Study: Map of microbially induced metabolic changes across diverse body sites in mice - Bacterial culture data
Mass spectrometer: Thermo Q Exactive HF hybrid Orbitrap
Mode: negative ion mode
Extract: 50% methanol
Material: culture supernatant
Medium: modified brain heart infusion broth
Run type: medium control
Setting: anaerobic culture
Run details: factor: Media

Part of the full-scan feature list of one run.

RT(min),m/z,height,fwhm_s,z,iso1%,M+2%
8.26,201.098,1.1e4,3,-,-,-
8.26,178.071,1.0e4,5,-,-,-
8.28,323.027,6.1e4,4,1,9,-
8.28,332.145,6.0e4,5,1,15,-
8.28,331.161,4.4e4,3,1,14,-
8.28,484.239,3.4e4,5,1,22,-
8.28,477.281,3.0e4,4,1,21,-
8.28,171.077,2.5e4,3,-,-,-
8.28,248.959,1.9e4,8,-,-,-
8.28,312.116,1.8e4,3,-,-,-
8.28,420.197,1.4e4,4,-,-,-
8.28,167.996,1.3e4,4,-,-,-
8.28,429.197,1.3e4,4,-,-,-
8.28,663.299,1.2e4,6,-,-,-
8.28,445.192,1.2e4,8,-,-,-
8.29,132.867,1.0e5,14,-,-,-
8.29,134.864,6.1e4,6,-,-,-
8.29,134.865,4.6e4,6,-,-,-
8.29,569.291,3.3e4,3,-,-,-
8.29,511.265,3.0e4,3,-,-,-
8.29,136.862,2.5e4,6,-,-,-
8.29,263.069,2.4e4,4,-,-,-
8.29,112.963,1.6e4,23,-,-,-
8.29,181.071,1.4e4,16,-,-,-
8.29,510.216,1.1e4,5,-,-,-
8.30,559.271,8.2e4,3,-,-,-
8.30,257.074,5.5e4,3,-,-,-
8.30,180.899,5.1e4,10,-,-,-
8.30,336.857,3.6e4,5,-,-,-
8.30,136.909,2.9e4,11,-,-,-
8.30,258.914,2.7e4,7,-,-,-
8.30,189.931,1.7e4,38,-,-,-
8.30,573.265,1.5e4,5,-,-,-
8.30,182.896,1.4e4,11,-,-,-
8.30,399.271,1.3e4,4,-,-,-
8.31,168.027,9.6e4,3,-,-,-
8.31,102.948,6.9e4,11,-,-,-
8.31,301.150,5.9e4,3,-,-,-
8.31,514.249,4.1e4,3,-,-,-
8.31,390.868,3.6e4,7,-,-,-
